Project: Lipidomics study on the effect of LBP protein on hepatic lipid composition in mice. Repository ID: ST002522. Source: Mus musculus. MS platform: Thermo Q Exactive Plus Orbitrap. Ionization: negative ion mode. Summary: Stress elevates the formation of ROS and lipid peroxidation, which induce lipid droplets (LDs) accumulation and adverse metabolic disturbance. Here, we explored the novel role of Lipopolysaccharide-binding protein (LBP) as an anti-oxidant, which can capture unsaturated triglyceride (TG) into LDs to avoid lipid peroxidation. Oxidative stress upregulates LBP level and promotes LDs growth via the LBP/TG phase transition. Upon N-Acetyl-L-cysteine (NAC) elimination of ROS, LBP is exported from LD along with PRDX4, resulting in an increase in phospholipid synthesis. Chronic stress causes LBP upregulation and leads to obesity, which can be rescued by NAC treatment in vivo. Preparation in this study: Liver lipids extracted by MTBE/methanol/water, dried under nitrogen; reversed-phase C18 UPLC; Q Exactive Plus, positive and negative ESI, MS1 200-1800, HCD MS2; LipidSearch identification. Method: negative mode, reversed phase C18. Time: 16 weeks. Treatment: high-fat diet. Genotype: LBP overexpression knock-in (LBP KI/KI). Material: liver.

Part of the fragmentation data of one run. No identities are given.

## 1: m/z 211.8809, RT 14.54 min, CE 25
strong (>30%): 126.903
medium (5-30%): 211.881
weak (<5%): 184.041

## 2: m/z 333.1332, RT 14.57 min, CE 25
strong (>30%): 265.146
medium (5-30%): 112.984 196.883
weak (<5%): 152.893 264.872 220.881 265.179 110.919 174.953 144.178

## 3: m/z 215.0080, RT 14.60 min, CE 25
strong (>30%): 215.008
weak (<5%): 215.057 214.959 215.047

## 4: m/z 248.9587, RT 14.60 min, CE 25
strong (>30%): 112.984
medium (5-30%): 180.911
weak (<5%): 136.908 227.188

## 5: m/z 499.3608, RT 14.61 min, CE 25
strong (>30%): 255.231 125.095 187.096 261.133 499.363 243.121
medium (5-30%): 158.976 294.884 226.964 174.954

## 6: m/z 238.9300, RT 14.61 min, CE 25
strong (>30%): 102.955
medium (5-30%): 126.903 112.984 195.137
weak (<5%): 171.009 223.026 229.957 96.958 195.101 195.174

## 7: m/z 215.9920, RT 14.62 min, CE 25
strong (>30%): 215.992
weak (<5%): 144.007

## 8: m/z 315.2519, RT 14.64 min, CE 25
strong (>30%): 315.252
medium (5-30%): 112.984
weak (<5%): 246.943 178.956 178.896 126.903 246.884 287.220 267.312

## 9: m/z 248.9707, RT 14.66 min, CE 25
strong (>30%): 112.984 248.971
medium (5-30%): 180.911
weak (<5%): 136.908 227.241 180.971

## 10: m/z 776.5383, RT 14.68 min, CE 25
strong (>30%): 126.903
weak (<5%): 112.984 674.899 403.047 101.852 110.931 257.053

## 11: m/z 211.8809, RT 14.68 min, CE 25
strong (>30%): 126.903
medium (5-30%): 211.881

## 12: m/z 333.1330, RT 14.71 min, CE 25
strong (>30%): 265.146
medium (5-30%): 112.984 196.883
weak (<5%): 264.872 174.955 152.893 220.881 206.983 168.091 168.075

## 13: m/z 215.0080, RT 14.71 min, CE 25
strong (>30%): 215.008
weak (<5%): 214.958 215.127

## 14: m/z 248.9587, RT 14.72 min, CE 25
strong (>30%): 112.984
medium (5-30%): 180.911
weak (<5%): 136.908 180.971 227.190 227.168 126.903

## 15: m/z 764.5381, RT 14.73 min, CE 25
strong (>30%): 126.903
medium (5-30%): 343.885
weak (<5%): 643.763 124.122

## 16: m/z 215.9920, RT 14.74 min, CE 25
strong (>30%): 215.992
weak (<5%): 144.007 157.861

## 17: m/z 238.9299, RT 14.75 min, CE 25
strong (>30%): 102.955
medium (5-30%): 126.903 195.137 112.984 223.026
weak (<5%): 226.781 170.881 171.009 144.891 170.942

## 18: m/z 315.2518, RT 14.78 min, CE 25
strong (>30%): 315.252
medium (5-30%): 112.984
weak (<5%): 246.943 246.884 178.958 178.896 126.903 287.223 297.241 215.813

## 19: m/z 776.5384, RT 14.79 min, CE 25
strong (>30%): 126.903

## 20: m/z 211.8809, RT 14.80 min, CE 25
strong (>30%): 126.903
medium (5-30%): 211.881

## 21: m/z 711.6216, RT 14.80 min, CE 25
strong (>30%): 112.984 139.814 176.225 359.454 143.727 109.223 106.081

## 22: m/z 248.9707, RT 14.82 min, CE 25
strong (>30%): 112.984 248.971
medium (5-30%): 180.911
weak (<5%): 136.908 226.840 180.971

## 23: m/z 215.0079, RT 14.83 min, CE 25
strong (>30%): 215.008
weak (<5%): 215.057 215.047 214.959

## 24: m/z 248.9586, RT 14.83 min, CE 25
strong (>30%): 112.984
medium (5-30%): 180.911
weak (<5%): 136.908 227.185 180.971

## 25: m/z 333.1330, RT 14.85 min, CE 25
strong (>30%): 265.146
medium (5-30%): 112.984 196.883
weak (<5%): 220.880 265.112 223.083 118.004 265.169

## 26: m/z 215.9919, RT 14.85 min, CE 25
strong (>30%): 215.992
weak (<5%): 144.007 157.862

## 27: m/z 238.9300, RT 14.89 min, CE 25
strong (>30%): 102.955
medium (5-30%): 126.903 112.984 195.137
weak (<5%): 195.100 171.011 223.026 170.882 173.953 129.961

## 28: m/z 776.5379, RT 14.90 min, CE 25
strong (>30%): 126.903
weak (<5%): 301.550

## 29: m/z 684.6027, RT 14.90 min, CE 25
strong (>30%): 110.928 488.321 272.930 206.178 510.799 155.142

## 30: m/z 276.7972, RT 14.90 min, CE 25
strong (>30%): 276.797 126.903
weak (<5%): 209.077 174.955 228.260 111.114 129.068 92.926 85.936

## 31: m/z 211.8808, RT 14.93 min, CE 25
strong (>30%): 126.903
medium (5-30%): 211.881

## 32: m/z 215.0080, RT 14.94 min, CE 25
strong (>30%): 215.008
weak (<5%): 215.057 215.047 214.959 214.969

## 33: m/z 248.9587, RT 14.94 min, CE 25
strong (>30%): 112.984
medium (5-30%): 180.911
weak (<5%): 136.908 180.971 227.192 126.904 227.166

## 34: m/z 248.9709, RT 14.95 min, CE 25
strong (>30%): 112.984 248.971
medium (5-30%): 180.911
weak (<5%): 136.908 180.971

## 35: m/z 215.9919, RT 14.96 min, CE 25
strong (>30%): 215.992
weak (<5%): 144.007

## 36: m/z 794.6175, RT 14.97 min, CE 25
strong (>30%): 779.594 794.618
medium (5-30%): 764.569 219.064
weak (<5%): 126.903 227.234 227.213 287.125 553.602 552.445

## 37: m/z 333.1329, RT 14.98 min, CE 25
strong (>30%): 265.146
medium (5-30%): 112.984 196.883 226.871
weak (<5%): 264.872 265.113 333.135 174.953 238.926 220.880

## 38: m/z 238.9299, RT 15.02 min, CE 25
strong (>30%): 102.955
medium (5-30%): 126.903 112.984 195.137
weak (<5%): 171.010 168.024 170.883 223.027 96.958 110.926

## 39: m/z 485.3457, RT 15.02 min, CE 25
strong (>30%): 255.231 111.080 247.117 485.345 173.080 229.106
medium (5-30%): 112.984 357.302 83.048 190.928

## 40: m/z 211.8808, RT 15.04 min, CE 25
strong (>30%): 126.903
medium (5-30%): 211.881

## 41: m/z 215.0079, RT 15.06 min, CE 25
strong (>30%): 215.008
weak (<5%): 215.057 215.047 214.959

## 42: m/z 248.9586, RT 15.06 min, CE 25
strong (>30%): 112.984
medium (5-30%): 180.911
weak (<5%): 136.908 180.971 126.903 181.047

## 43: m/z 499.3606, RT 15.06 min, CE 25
strong (>30%): 255.231 125.095 261.132 187.096 499.362 243.122
medium (5-30%): 294.883 158.976 226.963 126.903

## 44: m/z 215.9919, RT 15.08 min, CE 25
strong (>30%): 215.992
weak (<5%): 144.007

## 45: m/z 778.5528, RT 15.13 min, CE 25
strong (>30%): 126.903
weak (<5%): 110.938 228.849 188.121 228.827 664.129 112.984 399.688 262.879 719.539

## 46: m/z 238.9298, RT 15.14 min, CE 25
strong (>30%): 102.955
medium (5-30%): 126.903 223.026 112.984 195.137
weak (<5%): 195.101 170.942 170.881 96.959 151.111

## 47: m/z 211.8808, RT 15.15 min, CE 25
strong (>30%): 126.903
medium (5-30%): 211.881

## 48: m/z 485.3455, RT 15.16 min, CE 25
strong (>30%): 255.231 111.080 485.345 247.116 173.079 229.105
medium (5-30%): 83.048 112.984

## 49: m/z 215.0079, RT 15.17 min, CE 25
strong (>30%): 215.008
weak (<5%): 214.959

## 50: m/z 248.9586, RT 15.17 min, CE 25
strong (>30%): 112.984
medium (5-30%): 180.911
weak (<5%): 136.908 227.185 180.971 126.903

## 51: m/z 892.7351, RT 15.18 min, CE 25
strong (>30%): 327.229 283.241
medium (5-30%): 342.399 310.329 211.798

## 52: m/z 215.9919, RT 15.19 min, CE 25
strong (>30%): 215.992
weak (<5%): 144.007 157.862

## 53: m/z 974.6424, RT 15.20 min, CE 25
strong (>30%): 126.903
weak (<5%): 644.607 751.116 92.990

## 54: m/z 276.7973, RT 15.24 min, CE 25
strong (>30%): 276.797 126.903
weak (<5%): 228.278 174.954 218.246

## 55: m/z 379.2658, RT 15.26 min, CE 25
strong (>30%): 174.954
medium (5-30%): 242.942
weak (<5%): 146.959 184.862 110.930 144.883 248.056 126.903

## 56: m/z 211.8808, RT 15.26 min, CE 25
strong (>30%): 126.903
medium (5-30%): 211.881

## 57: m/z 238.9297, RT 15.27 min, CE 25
strong (>30%): 102.955
medium (5-30%): 126.903 195.137 112.984
weak (<5%): 229.079 170.882 171.010 223.027 195.102 170.941

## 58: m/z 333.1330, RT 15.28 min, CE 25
strong (>30%): 265.146
medium (5-30%): 112.984 196.882
weak (<5%): 174.954 227.855 264.872 265.122

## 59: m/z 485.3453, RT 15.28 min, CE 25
strong (>30%): 255.232 111.080 247.116 173.080 485.344 229.106
medium (5-30%): 265.145 202.924 83.048 144.882

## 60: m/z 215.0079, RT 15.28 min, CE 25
strong (>30%): 215.008
weak (<5%): 215.057 214.969 214.960 215.047

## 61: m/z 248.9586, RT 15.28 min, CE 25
strong (>30%): 112.984
weak (<5%): 180.911 136.908 227.191 180.895 126.904 180.972

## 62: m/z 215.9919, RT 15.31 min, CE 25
strong (>30%): 215.992
weak (<5%): 144.007 157.861 125.872

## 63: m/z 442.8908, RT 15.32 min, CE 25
strong (>30%): 102.955 238.930
medium (5-30%): 112.984 170.870 170.942 110.921 273.269 376.126 120.904

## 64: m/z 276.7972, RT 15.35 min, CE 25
strong (>30%): 276.797 126.903
weak (<5%): 83.071

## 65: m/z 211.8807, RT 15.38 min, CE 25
strong (>30%): 126.903
medium (5-30%): 211.881

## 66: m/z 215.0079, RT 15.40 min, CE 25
strong (>30%): 215.008
weak (<5%): 214.958

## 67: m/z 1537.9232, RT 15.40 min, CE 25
strong (>30%): 279.231 853.435
medium (5-30%): 415.221 1469.921 230.760 152.994 1290.043 153.965 121.086 335.592

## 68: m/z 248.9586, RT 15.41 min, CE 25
strong (>30%): 112.984
weak (<5%): 180.911 136.908 180.971 228.782 126.903 196.158 229.105 174.940 185.072

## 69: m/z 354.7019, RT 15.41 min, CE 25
strong (>30%): 354.701 126.903
weak (<5%): 150.944 347.920 263.728 79.016

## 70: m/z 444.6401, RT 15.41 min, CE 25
strong (>30%): 444.640 126.903
medium (5-30%): 227.330
weak (<5%): 301.549 110.930 308.309 98.272 252.453 319.422

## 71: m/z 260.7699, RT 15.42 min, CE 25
strong (>30%): 126.903 260.770
medium (5-30%): 187.095 125.095
weak (<5%): 110.926 183.817 88.102 216.820

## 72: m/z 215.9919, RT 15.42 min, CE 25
strong (>30%): 215.991
weak (<5%): 144.007 157.862 125.871

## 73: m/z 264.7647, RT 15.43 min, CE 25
strong (>30%): 126.903 264.765
medium (5-30%): 96.958 220.811 112.984
weak (<5%): 196.884 195.910

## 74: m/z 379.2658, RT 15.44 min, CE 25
strong (>30%): 174.954
medium (5-30%): 242.942 301.521 301.564
weak (<5%): 146.959 172.550 98.258 84.381

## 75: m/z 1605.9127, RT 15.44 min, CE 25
strong (>30%): 279.230 1469.983 853.428 1256.933 116.696 98.264 87.648 110.926 83.209 101.459

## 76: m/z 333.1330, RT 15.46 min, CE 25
strong (>30%): 265.146
medium (5-30%): 112.984 196.883
weak (<5%): 95.863

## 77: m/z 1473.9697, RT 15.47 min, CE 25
strong (>30%): 279.231 152.994 415.224
medium (5-30%): 78.957 305.246 695.466 721.481 433.233 280.235 1473.971

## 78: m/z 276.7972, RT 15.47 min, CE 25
strong (>30%): 276.797 126.903
weak (<5%): 228.265 182.107 150.093 228.287 206.222

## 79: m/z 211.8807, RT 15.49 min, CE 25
strong (>30%): 126.903
medium (5-30%): 211.881

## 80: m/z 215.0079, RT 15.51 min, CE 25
strong (>30%): 215.008
weak (<5%): 215.057 214.959 215.047

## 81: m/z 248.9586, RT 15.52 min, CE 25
strong (>30%): 112.984
medium (5-30%): 180.912
weak (<5%): 136.908 180.895 229.771 126.904 180.971

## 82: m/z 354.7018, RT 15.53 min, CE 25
strong (>30%): 354.702 126.903
medium (5-30%): 229.443
weak (<5%): 129.299 149.248 117.481 166.387 87.268 104.790 81.919

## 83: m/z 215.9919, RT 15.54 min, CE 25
strong (>30%): 215.992
weak (<5%): 144.007 157.861 125.871

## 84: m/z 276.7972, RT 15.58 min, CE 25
strong (>30%): 276.797 126.903
weak (<5%): 228.280 209.077 99.886 208.227 114.858

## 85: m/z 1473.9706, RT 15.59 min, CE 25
strong (>30%): 279.231 415.223
medium (5-30%): 152.994 695.461 78.957 305.246 721.477 433.234 280.236 316.242

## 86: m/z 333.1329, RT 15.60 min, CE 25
strong (>30%): 265.146
medium (5-30%): 112.984 196.883
weak (<5%): 265.113 265.179 144.880 167.806 115.112 279.888

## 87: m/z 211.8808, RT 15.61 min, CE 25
strong (>30%): 126.903
medium (5-30%): 211.881

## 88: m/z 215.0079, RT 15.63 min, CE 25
strong (>30%): 215.008
weak (<5%): 215.057 215.047

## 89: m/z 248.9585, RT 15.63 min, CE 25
strong (>30%): 112.984
medium (5-30%): 180.911
weak (<5%): 136.908 126.903 180.971 228.837

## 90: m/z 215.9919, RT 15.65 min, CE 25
strong (>30%): 215.991
weak (<5%): 144.007 125.871

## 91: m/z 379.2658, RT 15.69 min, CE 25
strong (>30%): 174.954
medium (5-30%): 242.942
weak (<5%): 146.959 184.861 157.180 126.903 203.837

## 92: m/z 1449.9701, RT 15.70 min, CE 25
strong (>30%): 279.231 415.223 152.994
medium (5-30%): 78.957 695.458 433.232 280.234 281.246 697.478 1449.964

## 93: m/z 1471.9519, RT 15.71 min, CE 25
strong (>30%): 279.231 415.222
medium (5-30%): 853.433 1471.937 855.455 281.247 152.994 854.428 700.613 544.170

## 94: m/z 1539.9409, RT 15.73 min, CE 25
strong (>30%): 279.232 415.222 853.433 1471.938 230.414 281.247
medium (5-30%): 1286.964 779.243 463.708 333.364

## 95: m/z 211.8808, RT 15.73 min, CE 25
strong (>30%): 126.903
medium (5-30%): 211.881
weak (<5%): 110.933

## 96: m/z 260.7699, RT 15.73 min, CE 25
strong (>30%): 126.903 260.770
medium (5-30%): 187.096 125.095 227.753
weak (<5%): 187.113 144.892 158.901 198.911 87.918

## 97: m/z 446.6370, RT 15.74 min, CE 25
strong (>30%): 126.903 174.954
medium (5-30%): 229.086 197.195 88.115 102.119 290.823

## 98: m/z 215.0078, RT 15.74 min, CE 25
strong (>30%): 215.008
weak (<5%): 215.057 215.047 214.969

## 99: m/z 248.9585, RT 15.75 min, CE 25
strong (>30%): 112.984
medium (5-30%): 180.911
weak (<5%): 136.908 126.903 99.924 180.971 229.776

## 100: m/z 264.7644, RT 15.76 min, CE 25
strong (>30%): 126.903 264.765
medium (5-30%): 96.958 220.811
weak (<5%): 196.884 112.983

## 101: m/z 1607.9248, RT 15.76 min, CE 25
strong (>30%): 279.232 1201.443 675.699 301.524 130.664 126.213 362.410 915.662 226.619 156.960

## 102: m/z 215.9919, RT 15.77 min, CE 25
strong (>30%): 215.991
weak (<5%): 144.007 157.861 125.871

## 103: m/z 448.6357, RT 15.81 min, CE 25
strong (>30%): 448.636 126.903
medium (5-30%): 231.559 87.647 107.833 136.553 359.146
weak (<5%): 90.176 143.998

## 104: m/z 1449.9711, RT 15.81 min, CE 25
strong (>30%): 279.231 415.223 152.994
medium (5-30%): 695.462 78.957 281.247 697.477 433.232 1449.967 280.235

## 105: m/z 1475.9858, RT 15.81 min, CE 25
strong (>30%): 279.231 415.223 152.994
medium (5-30%): 281.247 78.957 305.246 697.476 433.231 721.476 280.235

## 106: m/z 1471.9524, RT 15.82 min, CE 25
strong (>30%): 279.231
medium (5-30%): 228.271 1471.934 415.220 853.437 152.994 279.266 855.450 504.502 215.134

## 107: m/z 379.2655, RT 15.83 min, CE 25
strong (>30%): 174.954
medium (5-30%): 242.942
weak (<5%): 146.959 229.176 229.198

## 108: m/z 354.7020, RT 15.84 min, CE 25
strong (>30%): 354.702 126.903
weak (<5%): 150.946 229.509 301.532

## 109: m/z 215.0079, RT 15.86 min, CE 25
strong (>30%): 215.008
weak (<5%): 215.057 215.047

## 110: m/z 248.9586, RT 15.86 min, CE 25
strong (>30%): 112.984
weak (<5%): 180.911 136.908 126.903 180.971 154.971 180.895

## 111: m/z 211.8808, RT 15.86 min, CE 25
strong (>30%): 126.903
medium (5-30%): 211.881
weak (<5%): 126.926

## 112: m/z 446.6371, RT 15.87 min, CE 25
strong (>30%): 126.903 174.953 242.941
medium (5-30%): 229.093 426.234 258.176 166.921

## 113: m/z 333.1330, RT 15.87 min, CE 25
strong (>30%): 265.146
medium (5-30%): 112.984 196.883
weak (<5%): 265.178 97.068 265.113 304.945 175.801 265.122

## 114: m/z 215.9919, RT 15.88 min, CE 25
strong (>30%): 215.991
weak (<5%): 144.007 125.872 157.861

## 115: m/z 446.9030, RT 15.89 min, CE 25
strong (>30%): 174.954 242.942
medium (5-30%): 126.903 296.864

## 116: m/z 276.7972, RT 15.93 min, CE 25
strong (>30%): 276.797 126.903
weak (<5%): 209.077

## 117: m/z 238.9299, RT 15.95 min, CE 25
strong (>30%): 102.955
medium (5-30%): 126.903 195.137 112.984
weak (<5%): 223.026 195.101 151.111 171.011 78.086 112.975

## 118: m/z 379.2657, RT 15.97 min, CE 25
strong (>30%): 174.954
medium (5-30%): 242.942
weak (<5%): 146.959 79.102 322.661 82.976 146.191 110.935
